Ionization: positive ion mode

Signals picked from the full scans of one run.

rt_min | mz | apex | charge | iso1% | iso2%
16.07 | 441.373 | 1.3e2 | - | - | -
16.07 | 634.605 | 1.0e2 | - | - | -
16.07 | 569.466 | 9.6e1 | - | - | -
16.07 | 663.461 | 5.7e1 | - | - | -
16.07 | 610.182 | 3.3e1 | - | - | -
16.07 | 686.182 | 3.3e1 | - | - | -
16.07 | 557.453 | 1.5e2 | - | - | -
16.07 | 497.463 | 1.2e2 | - | - | -
16.07 | 644.485 | 8.2e1 | - | - | -
16.07 | 662.640 | 7.4e1 | - | - | -
16.07 | 713.580 | 6.4e1 | - | - | -
16.07 | 291.251 | 6.1e1 | - | - | -
16.07 | 499.499 | 4.6e1 | - | - | -
16.08 | 543.444 | 1.6e2 | - | - | -
16.08 | 506.454 | 1.5e2 | - | - | -
16.08 | 451.384 | 1.4e2 | - | - | -
16.08 | 584.484 | 1.1e2 | - | - | -
16.08 | 664.649 | 8.2e1 | - | - | -
16.08 | 747.567 | 6.4e1 | - | - | -
16.08 | 331.199 | 3.3e1 | - | - | -
16.09 | 545.454 | 1.5e2 | - | - | -
16.09 | 615.499 | 1.4e2 | - | - | -
16.09 | 702.538 | 1.2e2 | - | - | -
16.09 | 407.324 | 6.8e1 | - | - | -
16.09 | 469.345 | 6.4e1 | - | - | -
16.09 | 791.569 | 4.1e1 | - | - | -
16.09 | 684.192 | 3.6e1 | - | - | -
16.10 | 602.544 | 1.5e2 | - | - | -
16.10 | 525.405 | 8.4e1 | - | - | -
16.10 | 217.100 | 5.2e1 | - | - | -
16.10 | 284.910 | 3.5e1 | - | - | -
16.11 | 571.467 | 1.6e2 | - | - | -
16.11 | 495.450 | 1.5e2 | - | - | -
16.11 | 426.386 | 1.5e2 | - | - | -
16.11 | 466.409 | 1.4e2 | - | - | -
16.11 | 498.398 | 1.2e2 | - | - | -
16.11 | 598.504 | 1.2e2 | - | - | -
16.11 | 409.342 | 8.7e1 | - | - | -
16.11 | 541.542 | 6.9e1 | - | - | -
16.11 | 619.589 | 6.6e1 | - | - | -
16.11 | 486.386 | 6.5e1 | - | - | -
16.11 | 442.418 | 5.1e1 | - | - | -
16.11 | 729.592 | 4.4e1 | - | - | -
16.12 | 437.371 | 1.3e2 | - | - | -
16.12 | 379.299 | 1.2e2 | - | - | -
16.12 | 746.551 | 9.7e1 | - | - | -
16.12 | 448.368 | 8.5e1 | - | - | -
16.12 | 387.266 | 5.8e1 | - | - | -
16.13 | 563.511 | 1.6e2 | - | - | -
16.13 | 447.358 | 1.4e2 | - | - | -
16.13 | 408.350 | 7.4e1 | - | - | -
16.13 | 313.236 | 6.6e1 | - | - | -
16.13 | 354.281 | 6.1e1 | - | - | -
16.13 | 523.844 | 3.7e1 | - | - | -
16.13 | 511.483 | 1.4e2 | - | - | -
16.13 | 452.391 | 1.2e2 | - | - | -
16.13 | 597.496 | 1.1e2 | - | - | -
16.13 | 582.583 | 1.0e2 | - | - | -
16.13 | 655.545 | 9.3e1 | - | - | -
16.13 | 650.633 | 8.9e1 | - | - | -
16.13 | 469.443 | 7.5e1 | - | - | -
16.13 | 355.293 | 7.5e1 | - | - | -
16.13 | 375.262 | 7.4e1 | - | - | -
16.13 | 624.530 | 7.4e1 | - | - | -
16.13 | 500.402 | 6.5e1 | - | - | -
16.13 | 555.560 | 6.4e1 | - | - | -
16.13 | 413.367 | 5.0e1 | - | - | -
16.14 | 603.527 | 1.6e2 | - | - | -
16.14 | 620.583 | 1.5e2 | - | - | -
16.14 | 467.417 | 1.4e2 | - | - | -
16.14 | 568.567 | 1.4e2 | - | - | -
16.14 | 498.390 | 1.4e2 | - | - | -
16.14 | 608.588 | 1.4e2 | - | - | -
16.14 | 612.518 | 1.3e2 | - | - | -
16.14 | 555.442 | 1.2e2 | - | - | -
16.14 | 439.383 | 1.1e2 | - | - | -
16.14 | 411.353 | 1.1e2 | - | - | -
16.14 | 656.548 | 1.0e2 | - | - | -
16.14 | 380.313 | 8.8e1 | - | - | -
16.14 | 714.594 | 8.5e1 | - | - | -
16.14 | 644.493 | 8.3e1 | - | - | -
16.14 | 460.364 | 7.8e1 | - | - | -
16.14 | 349.280 | 7.1e1 | - | - | -
16.14 | 644.601 | 6.1e1 | - | - | -
16.14 | 243.881 | 5.5e1 | - | - | -
16.14 | 291.248 | 5.4e1 | - | - | -
16.14 | 751.502 | 4.6e1 | - | - | -
16.14 | 358.256 | 3.8e1 | - | - | -
16.14 | 732.553 | 3.7e1 | - | - | -
16.15 | 410.346 | 1.5e2 | - | - | -
16.15 | 473.364 | 1.4e2 | - | - | -
16.15 | 461.372 | 1.3e2 | - | - | -
16.15 | 530.438 | 1.1e2 | - | - | -
16.15 | 616.567 | 1.1e2 | - | - | -
16.15 | 700.588 | 9.9e1 | - | - | -
16.15 | 646.601 | 8.7e1 | - | - | -
16.15 | 397.334 | 7.1e1 | - | - | -
16.15 | 726.611 | 7.1e1 | - | - | -
16.15 | 638.646 | 6.7e1 | - | - | -
16.15 | 686.536 | 6.7e1 | - | - | -
16.15 | 402.288 | 6.1e1 | - | - | -
16.15 | 514.520 | 5.8e1 | - | - | -
16.15 | 368.304 | 5.6e1 | - | - | -
16.15 | 284.906 | 4.4e1 | - | - | -
16.15 | 482.825 | 4.3e1 | - | - | -
16.16 | 526.526 | 1.3e2 | - | - | -
16.16 | 712.612 | 8.1e1 | - | - | -
16.16 | 624.635 | 6.5e1 | - | - | -
16.16 | 542.550 | 5.6e1 | - | - | -
16.16 | 444.336 | 5.3e1 | - | - | -
16.16 | 402.284 | 4.7e1 | - | - | -
16.16 | 523.855 | 3.6e1 | - | - | -
16.17 | 594.574 | 1.6e2 | - | - | -
16.17 | 509.461 | 1.6e2 | - | - | -
16.17 | 584.491 | 1.3e2 | - | - | -
16.17 | 585.484 | 1.3e2 | - | - | -
16.17 | 483.449 | 1.2e2 | - | - | -
16.17 | 433.338 | 1.1e2 | - | - | -
16.17 | 502.408 | 9.5e1 | - | - | -
16.17 | 367.299 | 9.2e1 | - | - | -
16.17 | 699.593 | 7.1e1 | - | - | -
16.17 | 403.299 | 5.3e1 | - | - | -
16.18 | 541.437 | 1.2e2 | - | - | -
16.18 | 422.362 | 8.4e1 | - | - | -
16.18 | 514.411 | 8.1e1 | - | - | -
16.18 | 457.341 | 7.6e1 | - | - | -
16.18 | 645.603 | 4.6e1 | - | - | -
16.18 | 373.233 | 3.8e1 | - | - | -
16.18 | 512.503 | 1.2e2 | - | - | -
16.18 | 464.397 | 9.9e1 | - | - | -
16.18 | 582.481 | 9.5e1 | - | - | -
16.18 | 354.287 | 8.2e1 | - | - | -
16.18 | 595.587 | 6.0e1 | - | - | -
16.18 | 102.087 | 5.6e1 | - | - | -
16.18 | 709.589 | 5.3e1 | - | - | -
16.18 | 339.261 | 4.9e1 | - | - | -
16.19 | 499.390 | 1.3e2 | - | - | -
16.19 | 659.538 | 1.2e2 | - | - | -
16.19 | 544.467 | 9.7e1 | - | - | -
16.19 | 355.290 | 8.6e1 | - | - | -
16.19 | 624.625 | 7.2e1 | - | - | -
16.19 | 470.343 | 3.6e1 | - | - | -
16.20 | 565.533 | 1.5e2 | - | - | -
16.20 | 441.372 | 1.5e2 | - | - | -
16.20 | 447.355 | 1.5e2 | - | - | -
16.20 | 487.375 | 1.5e2 | - | - | -
16.20 | 504.425 | 1.2e2 | - | - | -
16.20 | 558.479 | 1.1e2 | - | - | -
16.20 | 516.431 | 9.2e1 | - | - | -
16.20 | 657.542 | 9.0e1 | - | - | -
16.20 | 469.433 | 9.0e1 | - | - | -
16.20 | 146.979 | 7.9e1 | - | - | -
16.20 | 685.572 | 6.4e1 | - | - | -
16.20 | 489.322 | 4.7e1 | - | - | -
16.21 | 506.450 | 1.5e2 | - | - | -
16.21 | 443.333 | 1.1e2 | - | - | -
16.21 | 703.544 | 8.8e1 | - | - | -
16.21 | 623.517 | 8.2e1 | - | - | -
16.21 | 695.609 | 5.6e1 | - | - | -
16.21 | 420.336 | 5.1e1 | - | - | -
16.21 | 405.313 | 4.6e1 | - | - | -
16.21 | 723.600 | 4.4e1 | - | - | -
16.21 | 602.417 | 3.7e1 | - | - | -
16.22 | 622.603 | 1.1e2 | - | - | -
16.22 | 591.551 | 1.1e2 | - | - | -
16.22 | 648.612 | 1.1e2 | - | - | -
16.22 | 375.268 | 6.4e1 | - | - | -
16.22 | 724.611 | 4.5e1 | - | - | -
16.23 | 598.514 | 1.3e2 | - | - | -
16.23 | 335.272 | 1.2e2 | - | - | -
16.23 | 662.626 | 7.9e1 | - | - | -
16.23 | 647.580 | 7.6e1 | - | - | -
16.23 | 394.334 | 6.4e1 | - | - | -
16.23 | 319.289 | 5.2e1 | - | - | -
16.23 | 672.635 | 4.5e1 | - | - | -
16.24 | 561.490 | 1.6e2 | - | - | -
16.24 | 599.500 | 1.3e2 | - | - | -
16.24 | 353.280 | 8.2e1 | - | - | -
16.24 | 663.473 | 7.0e1 | - | - | -
16.24 | 354.281 | 6.8e1 | - | - | -
16.24 | 140.997 | 4.4e1 | - | - | -
16.24 | 556.448 | 1.5e2 | - | - | -
16.24 | 615.493 | 1.3e2 | - | - | -
16.24 | 391.290 | 1.2e2 | - | - | -
16.24 | 628.531 | 1.2e2 | - | - | -
16.24 | 476.398 | 1.2e2 | - | - | -
16.24 | 488.393 | 9.2e1 | - | - | -
16.24 | 609.506 | 8.6e1 | - | - | -
16.24 | 429.318 | 7.7e1 | - | - | -
16.24 | 711.584 | 6.7e1 | - | - | -
16.24 | 349.274 | 5.4e1 | - | - | -
16.24 | 322.290 | 4.2e1 | - | - | -
16.25 | 449.371 | 1.5e2 | - | - | -
16.25 | 490.408 | 1.1e2 | - | - | -
16.25 | 669.553 | 9.3e1 | - | - | -
16.25 | 655.541 | 9.2e1 | - | - | -
16.25 | 476.404 | 8.9e1 | - | - | -
16.25 | 684.586 | 8.8e1 | - | - | -
16.25 | 625.520 | 8.7e1 | - | - | -
16.25 | 448.367 | 8.6e1 | - | - | -
16.25 | 541.543 | 6.8e1 | - | - | -
16.25 | 486.380 | 6.1e1 | - | - | -
16.25 | 405.303 | 5.3e1 | - | - | -
16.25 | 112.086 | 3.4e1 | - | - | -
16.26 | 586.487 | 1.6e2 | - | - | -
16.26 | 546.475 | 1.4e2 | - | - | -
16.26 | 545.466 | 1.3e2 | - | - | -
16.26 | 544.456 | 1.2e2 | - | - | -
16.26 | 539.521 | 1.1e2 | - | - | -
16.26 | 698.590 | 1.0e2 | - | - | -
16.26 | 273.162 | 8.6e1 | - | - | -
16.26 | 575.417 | 7.6e1 | - | - | -
16.26 | 408.349 | 7.5e1 | - | - | -
16.26 | 711.599 | 6.7e1 | - | - | -
16.26 | 472.370 | 5.9e1 | - | - | -
16.26 | 434.350 | 5.8e1 | - | - | -
16.26 | 533.350 | 5.3e1 | - | - | -
16.26 | 385.263 | 4.9e1 | - | - | -
16.26 | 742.606 | 4.9e1 | - | - | -
16.26 | 791.588 | 4.5e1 | - | - | -
16.27 | 481.431 | 1.5e2 | - | - | -
16.27 | 659.529 | 1.1e2 | - | - | -
16.27 | 352.290 | 5.4e1 | - | - | -
16.27 | 707.489 | 5.0e1 | - | - | -
16.27 | 413.271 | 4.6e1 | - | - | -
16.28 | 513.407 | 1.6e2 | 1 | 49 | -
16.28 | 437.367 | 1.4e2 | - | - | -
16.28 | 453.396 | 1.4e2 | - | - | -
16.28 | 585.477 | 1.3e2 | - | - | -
16.28 | 597.505 | 1.1e2 | - | - | -
16.28 | 419.324 | 8.0e1 | - | - | -
16.28 | 409.343 | 7.8e1 | - | - | -
16.28 | 756.634 | 5.3e1 | - | - | -
16.28 | 284.288 | 4.8e1 | - | - | -
16.28 | 514.518 | 4.4e1 | - | - | -
16.29 | 557.449 | 1.5e2 | - | - | -
16.29 | 433.343 | 1.1e2 | - | - | -
16.29 | 335.268 | 1.1e2 | - | - | -
16.29 | 669.540 | 8.5e1 | - | - | -
16.29 | 394.331 | 8.1e1 | - | - | -
16.29 | 699.583 | 7.8e1 | - | - | -
16.29 | 378.293 | 5.9e1 | - | - | -
16.29 | 727.603 | 5.8e1 | - | - | -
16.29 | 140.994 | 4.2e1 | - | - | -
16.29 | 359.228 | 4.1e1 | - | - | -
16.29 | 741.634 | 3.8e1 | - | - | -
16.29 | 343.297 | 3.6e1 | - | - | -
16.29 | 721.596 | 3.5e1 | - | - | -
16.29 | 542.431 | 1.5e2 | - | - | -
16.29 | 492.429 | 1.3e2 | - | - | -
16.29 | 555.444 | 1.3e2 | - | - | -
16.29 | 620.589 | 1.1e2 | - | - | -
16.29 | 439.381 | 1.0e2 | - | - | -
16.29 | 655.532 | 8.7e1 | - | - | -
16.29 | 457.340 | 8.2e1 | - | - | -
16.29 | 643.204 | 7.6e1 | - | - | -
16.29 | 660.488 | 7.4e1 | - | - | -
16.29 | 371.097 | 7.1e1 | - | - | -
16.29 | 688.644 | 6.8e1 | - | - | -
16.29 | 291.248 | 6.1e1 | - | - | -
16.29 | 804.616 | 4.4e1 | - | - | -
16.29 | 775.578 | 3.6e1 | - | - | -
16.30 | 410.345 | 1.5e2 | - | - | -
16.30 | 544.460 | 1.3e2 | - | - | -
16.30 | 618.584 | 1.3e2 | - | - | -
16.30 | 553.531 | 1.3e2 | - | - | -
16.30 | 616.558 | 1.2e2 | - | - | -
16.30 | 641.533 | 1.0e2 | - | - | -
16.30 | 681.567 | 6.4e1 | - | - | -
16.30 | 381.309 | 6.0e1 | - | - | -
16.30 | 717.548 | 5.0e1 | - | - | -
16.30 | 611.178 | 4.6e1 | - | - | -
16.30 | 499.492 | 3.8e1 | - | - | -
16.30 | 390.293 | 3.2e1 | - | - | -
16.31 | 441.362 | 1.6e2 | - | - | -
16.31 | 509.468 | 1.5e2 | - | - | -
16.31 | 612.515 | 1.1e2 | - | - | -
16.31 | 611.507 | 1.1e2 | - | - | -
16.31 | 642.204 | 1.0e2 | - | - | -
16.31 | 676.630 | 8.9e1 | - | - | -
16.31 | 638.538 | 7.1e1 | - | - | -
16.31 | 349.282 | 5.8e1 | - | - | -
16.31 | 633.150 | 5.7e1 | - | - | -
16.31 | 341.280 | 5.3e1 | - | - | -
16.31 | 103.956 | 5.1e1 | - | - | -
16.31 | 610.171 | 4.2e1 | - | - | -
16.31 | 485.475 | 3.7e1 | - | - | -
16.31 | 486.496 | 3.4e1 | - | - | -
16.32 | 589.500 | 1.5e2 | - | - | -
16.32 | 443.326 | 1.0e2 | - | - | -
16.32 | 448.372 | 9.5e1 | - | - | -
16.32 | 636.629 | 7.9e1 | - | - | -
16.32 | 500.386 | 6.3e1 | - | - | -
16.32 | 431.320 | 5.3e1 | - | - | -
16.32 | 751.519 | 3.9e1 | - | - | -
16.32 | 327.260 | 3.5e1 | - | - | -
16.33 | 512.406 | 1.5e2 | - | - | -
16.33 | 697.437 | 1.3e2 | - | - | -
16.33 | 511.480 | 1.1e2 | - | - | -
16.33 | 273.165 | 8.8e1 | - | - | -
16.33 | 660.618 | 7.7e1 | - | - | -
16.33 | 637.531 | 6.6e1 | - | - | -
16.33 | 313.227 | 5.9e1 | - | - | -
16.33 | 790.585 | 5.5e1 | - | - | -
16.33 | 719.414 | 5.1e1 | - | - | -
16.34 | 697.428 | 1.6e2 | - | - | -
16.34 | 527.421 | 1.6e2 | - | - | -
16.34 | 435.356 | 1.5e2 | - | - | -
16.34 | 451.384 | 1.5e2 | - | - | -
16.34 | 473.360 | 1.3e2 | - | - | -
16.34 | 516.419 | 1.2e2 | - | - | -
16.34 | 541.437 | 1.2e2 | - | - | -
16.34 | 555.555 | 7.2e1 | - | - | -
16.34 | 630.469 | 7.1e1 | - | - | -
16.34 | 672.628 | 5.8e1 | - | - | -
16.34 | 413.375 | 4.6e1 | - | - | -
16.34 | 195.122 | 3.9e1 | - | - | -
16.34 | 523.847 | 3.8e1 | - | - | -
16.35 | 601.500 | 1.5e2 | - | - | -
16.35 | 549.500 | 1.4e2 | - | - | -
16.35 | 597.497 | 1.3e2 | - | - | -
16.35 | 425.366 | 1.2e2 | - | - | -
16.35 | 655.549 | 9.7e1 | - | - | -
16.35 | 353.283 | 9.1e1 | - | - | -
16.35 | 964.710 | 8.2e1 | - | - | -
16.35 | 408.351 | 7.2e1 | - | - | -
16.35 | 725.604 | 7.0e1 | - | - | -
16.35 | 511.383 | 7.0e1 | - | - | -
16.35 | 336.297 | 6.8e1 | - | - | -
16.35 | 747.562 | 6.2e1 | - | - | -
16.35 | 413.281 | 5.2e1 | - | - | -
16.35 | 458.352 | 4.9e1 | - | - | -
16.35 | 406.330 | 4.8e1 | - | - | -
16.35 | 482.817 | 4.3e1 | - | - | -
16.35 | 215.121 | 3.7e1 | - | - | -
16.35 | 481.426 | 1.5e2 | - | - | -
16.35 | 424.363 | 1.4e2 | - | - | -
16.35 | 377.286 | 1.4e2 | - | - | -
16.35 | 496.470 | 1.4e2 | - | - | -
16.35 | 335.273 | 1.3e2 | - | - | -
16.35 | 598.507 | 1.2e2 | - | - | -
16.35 | 673.565 | 9.6e1 | - | - | -
16.35 | 643.517 | 9.4e1 | - | - | -
16.35 | 448.361 | 8.3e1 | - | - | -
16.35 | 354.280 | 7.6e1 | - | - | -
16.35 | 624.512 | 7.4e1 | - | - | -
16.35 | 761.583 | 4.8e1 | - | - | -
16.35 | 322.286 | 3.8e1 | - | - | -
16.35 | 284.291 | 3.3e1 | - | - | -
16.36 | 622.589 | 1.4e2 | - | - | -
16.36 | 589.511 | 1.4e2 | - | - | -
16.36 | 474.372 | 8.8e1 | - | - | -
16.36 | 669.550 | 8.3e1 | - | - | -
16.36 | 460.367 | 8.1e1 | - | - | -
16.36 | 363.274 | 6.9e1 | - | - | -
16.36 | 644.600 | 6.9e1 | - | - | -
16.36 | 431.329 | 6.2e1 | - | - | -
16.36 | 674.652 | 5.9e1 | - | - | -
16.36 | 392.302 | 5.7e1 | - | - | -
16.36 | 610.180 | 3.8e1 | - | - | -
16.37 | 559.473 | 1.6e2 | - | - | -
16.37 | 606.576 | 1.5e2 | - | - | -
16.37 | 480.429 | 1.5e2 | - | - | -
16.37 | 920.679 | 1.3e2 | - | - | -
16.37 | 582.581 | 1.2e2 | - | - | -
16.37 | 569.459 | 1.1e2 | - | - | -
16.37 | 502.407 | 1.0e2 | - | - | -
16.37 | 540.429 | 8.9e1 | - | - | -
16.37 | 426.390 | 8.1e1 | - | - | -
16.37 | 726.611 | 7.5e1 | - | - | -
16.37 | 427.373 | 7.1e1 | - | - | -
16.37 | 965.736 | 5.6e1 | - | - | -
16.37 | 763.567 | 5.3e1 | - | - | -
16.37 | 369.317 | 5.2e1 | - | - | -
16.37 | 969.665 | 4.7e1 | - | - | -
16.37 | 338.336 | 4.2e1 | - | - | -
16.37 | 760.571 | 4.2e1 | - | - | -
16.38 | 545.460 | 1.6e2 | - | - | -
16.38 | 560.494 | 1.5e2 | - | - | -
16.38 | 646.593 | 1.2e2 | - | - | -
16.38 | 500.405 | 8.7e1 | - | - | -
16.38 | 457.349 | 8.2e1 | - | - | -
16.38 | 925.651 | 7.8e1 | 1 | 60 | -
16.38 | 419.328 | 7.4e1 | - | - | -
16.38 | 716.556 | 6.7e1 | - | - | -
16.38 | 402.285 | 6.3e1 | - | - | -
16.38 | 102.089 | 4.7e1 | - | - | -
16.38 | 351.267 | 4.6e1 | - | - | -
16.39 | 612.517 | 1.4e2 | - | - | -
16.39 | 473.367 | 1.3e2 | - | - | -
16.39 | 478.414 | 1.3e2 | - | - | -
16.39 | 467.418 | 1.2e2 | - | - | -
16.39 | 530.437 | 1.1e2 | - | - | -
16.39 | 714.579 | 8.3e1 | - | - | -
16.39 | 683.563 | 7.4e1 | - | - | -
16.39 | 758.591 | 5.1e1 | - | - | -
16.39 | 444.334 | 4.5e1 | - | - | -
16.39 | 432.352 | 3.4e1 | - | - | -
16.40 | 495.449 | 1.5e2 | - | - | -
16.40 | 621.546 | 1.4e2 | - | - | -
